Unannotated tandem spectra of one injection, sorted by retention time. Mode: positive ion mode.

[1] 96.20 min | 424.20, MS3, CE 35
167.608: 118
173.088: 1000
173.951: 177
196.244: 90
290.625: 89
297.348: 151
326.164: 141
354.197: 179
395.134: 48

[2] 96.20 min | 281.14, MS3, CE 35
124.787: 47
153.128: 65
161.281: 46
164.958: 46
171.052: 41
179.100: 59
183.155: 48
197.015: 47
198.821: 42
221.392: 80
239.348: 43
245.312: 293
263.225: 1000

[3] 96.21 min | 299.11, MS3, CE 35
140.815: 1000
281.088: 636

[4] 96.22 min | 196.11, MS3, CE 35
83.070: 293
94.876: 1000
96.942: 420
97.865: 392
108.880: 625
119.053: 266
121.097: 193
127.925: 198
136.902: 668
140.171: 413
151.158: 823
161.156: 491
178.200: 306
179.222: 557

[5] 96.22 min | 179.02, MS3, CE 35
77.129: 65
78.707: 125
80.775: 178
95.040: 431
96.952: 538
105.023: 248
107.003: 323
108.972: 87
121.120: 164
123.253: 56
135.121: 115
136.965: 142
150.986: 309
161.025: 1000

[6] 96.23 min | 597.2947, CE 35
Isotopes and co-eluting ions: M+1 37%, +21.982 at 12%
512.296: 1000

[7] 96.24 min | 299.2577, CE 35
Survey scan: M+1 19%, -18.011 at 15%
281.164: 1000

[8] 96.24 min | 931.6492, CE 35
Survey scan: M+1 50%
334.867: 317
466.321: 1000
467.379: 120
605.443: 374
849.581: 447
913.758: 123
914.429: 138

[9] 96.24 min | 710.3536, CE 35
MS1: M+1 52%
512.321: 158
597.170: 1000
664.522: 68

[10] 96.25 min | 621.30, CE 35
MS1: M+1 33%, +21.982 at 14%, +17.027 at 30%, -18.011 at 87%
308.304: 100
321.319: 98
335.352: 439
336.350: 193
361.397: 69
379.456: 81
412.192: 65
536.208: 105
538.398: 76
563.593: 64
576.451: 111
585.489: 112
602.853: 636
603.501: 1000

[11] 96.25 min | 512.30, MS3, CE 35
255.081: 109
310.235: 103
319.322: 55
336.300: 80
362.289: 114
364.242: 49
371.297: 49
399.182: 332
427.186: 1000
484.315: 484
494.342: 73

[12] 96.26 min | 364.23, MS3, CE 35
251.038: 42
336.130: 1000
336.735: 78

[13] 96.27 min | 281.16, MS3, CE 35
124.914: 41
161.081: 79
167.037: 86
168.749: 68
207.103: 77
211.379: 43
222.656: 103
235.341: 41
245.201: 246
263.310: 1000

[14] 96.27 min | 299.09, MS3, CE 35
281.282: 1000

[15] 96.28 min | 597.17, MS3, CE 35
512.289: 1000

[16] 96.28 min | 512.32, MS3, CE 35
251.057: 202
255.151: 49
268.798: 85
303.481: 301
323.381: 167
399.552: 250
409.393: 191
427.194: 1000
465.573: 49
484.545: 282

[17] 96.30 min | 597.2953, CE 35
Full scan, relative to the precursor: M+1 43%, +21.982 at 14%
364.230: 45
512.220: 1000

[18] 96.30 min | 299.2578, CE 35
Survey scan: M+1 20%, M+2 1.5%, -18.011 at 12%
281.124: 1000

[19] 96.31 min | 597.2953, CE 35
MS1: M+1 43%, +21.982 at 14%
364.190: 44
512.234: 1000
513.258: 375

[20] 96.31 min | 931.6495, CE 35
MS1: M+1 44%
423.432: 58
447.423: 47
448.360: 46
466.296: 1000
607.298: 50
703.305: 44
837.345: 55
884.755: 42

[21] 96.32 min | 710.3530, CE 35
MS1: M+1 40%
512.279: 162
597.279: 1000

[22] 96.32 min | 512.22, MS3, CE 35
255.105: 92
310.169: 234
336.288: 92
362.222: 156
371.177: 44
390.266: 53
399.265: 432
427.278: 1000
484.337: 431
494.395: 89

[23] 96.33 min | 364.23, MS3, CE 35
336.222: 1000

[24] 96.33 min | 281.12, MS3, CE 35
123.014: 60
124.979: 50
139.040: 41
149.154: 65
150.986: 78
167.029: 60
179.226: 56
183.132: 48
193.217: 57
211.227: 41
221.116: 55
245.310: 332
253.276: 81
263.187: 1000

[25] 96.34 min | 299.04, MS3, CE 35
281.211: 1000

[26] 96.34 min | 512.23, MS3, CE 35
192.097: 99
255.151: 51
310.187: 304
333.276: 57
336.288: 48
362.260: 167
364.328: 65
371.203: 81
381.131: 62
383.247: 57
399.194: 464
427.187: 1000
484.201: 504
494.196: 163

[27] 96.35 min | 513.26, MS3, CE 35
192.127: 63
225.147: 41
255.092: 68
256.122: 53
311.239: 126
363.174: 91
382.260: 56
399.261: 138
400.314: 404
410.364: 44
427.339: 323
428.174: 1000
485.280: 682
495.365: 154

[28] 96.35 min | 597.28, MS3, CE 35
364.082: 56
512.284: 1000

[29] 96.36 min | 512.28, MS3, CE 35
169.206: 82
222.961: 95
238.904: 81
255.169: 901
304.119: 145
305.131: 552
325.221: 90
333.260: 170
336.361: 319
399.241: 73
427.081: 1000
484.389: 335
494.205: 64
496.062: 291

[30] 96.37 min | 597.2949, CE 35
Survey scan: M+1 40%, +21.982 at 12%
364.197: 45
512.226: 1000

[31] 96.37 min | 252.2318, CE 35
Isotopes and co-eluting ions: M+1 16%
80.958: 167
94.914: 540
96.929: 268
104.992: 196
119.003: 245
123.081: 120
133.118: 117
136.981: 152
151.118: 134
153.948: 118
161.076: 220
168.189: 123
179.124: 1000
196.178: 799

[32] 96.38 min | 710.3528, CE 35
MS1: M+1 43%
512.281: 119
597.287: 1000

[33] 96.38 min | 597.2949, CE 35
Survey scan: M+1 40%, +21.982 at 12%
364.180: 40
512.245: 1000
513.254: 330

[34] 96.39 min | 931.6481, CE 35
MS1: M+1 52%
434.102: 251
448.215: 251
466.316: 1000
595.539: 52
602.616: 53
613.162: 79
620.528: 46
682.665: 66
812.889: 100
851.435: 77
884.932: 62
913.084: 243
913.865: 59

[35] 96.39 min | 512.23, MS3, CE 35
255.144: 98
310.232: 167
336.343: 46
362.283: 107
399.272: 416
427.115: 1000
484.330: 356

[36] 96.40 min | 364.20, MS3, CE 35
278.849: 76
336.188: 1000

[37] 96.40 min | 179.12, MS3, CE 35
72.774: 715
78.887: 233
80.937: 349
83.105: 576
91.030: 241
94.869: 344
104.975: 301
106.960: 616
120.954: 169
133.128: 1000
151.249: 158
161.065: 805

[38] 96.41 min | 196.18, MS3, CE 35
66.974: 163
80.890: 507
97.032: 680
109.156: 167
113.190: 267
122.891: 1000
125.195: 230
137.284: 225
140.108: 366
141.828: 139
150.579: 210
151.362: 354
154.176: 558

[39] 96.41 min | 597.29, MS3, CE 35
364.050: 62
512.197: 1000

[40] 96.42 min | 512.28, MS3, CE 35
250.687: 42
255.045: 226
277.226: 53
310.232: 68
336.315: 94
362.379: 87
371.465: 101
399.135: 150
409.235: 60
426.614: 60
427.216: 1000
484.306: 286

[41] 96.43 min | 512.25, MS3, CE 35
192.109: 52
255.108: 53
310.160: 174
362.282: 147
371.254: 48
381.227: 60
399.218: 478
427.192: 1000
484.303: 417
494.334: 55

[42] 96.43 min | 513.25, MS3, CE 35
224.941: 54
256.102: 69
310.219: 104
311.178: 212
337.412: 53
363.260: 50
365.360: 48
372.224: 56
399.326: 88
400.252: 506
427.172: 317
428.155: 1000
485.293: 715
495.519: 54

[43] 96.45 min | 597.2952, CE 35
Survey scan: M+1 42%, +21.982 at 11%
512.225: 1000
513.215: 547

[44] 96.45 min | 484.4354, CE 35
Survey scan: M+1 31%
305.327: 92
323.226: 282
425.450: 1000
452.020: 43
466.511: 51

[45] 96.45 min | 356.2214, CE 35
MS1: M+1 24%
134.915: 271
160.980: 106
172.946: 42
174.958: 157
187.014: 83
189.071: 63
211.248: 46
234.232: 142
257.109: 131
267.157: 90
285.222: 413
287.260: 1000
337.275: 81
338.327: 59

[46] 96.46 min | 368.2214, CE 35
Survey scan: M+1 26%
111.927: 105
135.130: 65
148.924: 77
161.001: 57
187.143: 75
227.147: 92
241.220: 93
246.240: 969
255.133: 817
265.209: 324
283.194: 1000
285.282: 147
349.731: 60

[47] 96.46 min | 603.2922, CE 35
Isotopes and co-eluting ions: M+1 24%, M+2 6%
260.854: 43
269.305: 529
287.298: 593
317.100: 127
335.039: 106
343.142: 61
361.370: 1000
441.361: 167
449.373: 48
517.336: 78
585.159: 541

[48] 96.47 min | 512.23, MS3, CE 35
192.210: 54
225.176: 51
255.205: 107
310.239: 332
336.246: 62
345.084: 52
362.283: 107
371.119: 73
381.081: 42
399.272: 596
427.188: 1000
484.290: 553
494.321: 100

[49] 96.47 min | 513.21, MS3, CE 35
277.407: 67
310.168: 275
311.270: 247
336.675: 82
345.088: 65
363.141: 260
382.310: 57
399.307: 176
400.333: 485
427.196: 437
428.209: 1000
484.212: 92
485.247: 680
495.372: 90

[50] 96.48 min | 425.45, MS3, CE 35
138.822: 54
165.214: 167
179.409: 86
223.367: 128
323.169: 1000
341.286: 910

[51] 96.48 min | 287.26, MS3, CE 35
131.069: 218
133.073: 159
135.039: 1000
147.114: 257
149.272: 228
157.002: 167
159.148: 279
161.086: 562
162.966: 199
173.160: 235
174.953: 917
187.121: 170
202.178: 494
259.312: 465

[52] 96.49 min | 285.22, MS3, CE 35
121.306: 47
143.066: 85
160.992: 77
173.274: 60
174.942: 267
177.065: 261
187.044: 1000
198.839: 154
201.290: 68
209.136: 60
211.008: 41
257.338: 112
267.115: 372

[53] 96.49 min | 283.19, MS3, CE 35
94.877: 303
148.989: 305
160.929: 101
172.942: 53
187.092: 180
201.078: 580
225.039: 57
235.235: 64
239.221: 85
253.039: 259
255.167: 193
265.195: 1000

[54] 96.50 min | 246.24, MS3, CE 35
57.292: 48
83.710: 219
112.007: 1000

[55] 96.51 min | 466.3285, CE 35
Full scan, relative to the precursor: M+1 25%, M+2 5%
423.223: 307
447.661: 173
448.290: 1000

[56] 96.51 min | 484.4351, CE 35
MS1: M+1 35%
305.313: 41
323.116: 183
341.327: 52
425.388: 1000
467.252: 46

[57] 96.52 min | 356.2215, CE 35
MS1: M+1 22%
134.992: 255
161.026: 189
173.093: 75
175.139: 139
187.118: 126
227.155: 41
234.298: 77
237.072: 117
254.953: 52
257.099: 81
267.273: 132
285.180: 456
287.264: 1000

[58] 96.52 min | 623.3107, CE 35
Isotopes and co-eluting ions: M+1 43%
538.243: 1000

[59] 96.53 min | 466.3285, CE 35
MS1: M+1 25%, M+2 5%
423.403: 72
424.262: 198
449.299: 1000

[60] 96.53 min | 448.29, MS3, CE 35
154.964: 312
181.315: 113
193.971: 160
250.546: 132
264.871: 123
292.302: 638
293.485: 1000
294.475: 874
316.441: 160
348.890: 319
362.803: 171
405.366: 215
430.293: 137

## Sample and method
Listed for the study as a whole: food metagenome, blank sample
MS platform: LTQ-FT (Thermo Fisher Scientific)
Sample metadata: food: Pork sausage Vienna; organism: food metagenome
Data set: Untargeted metabolome analysis of foods using LC-MS (1)
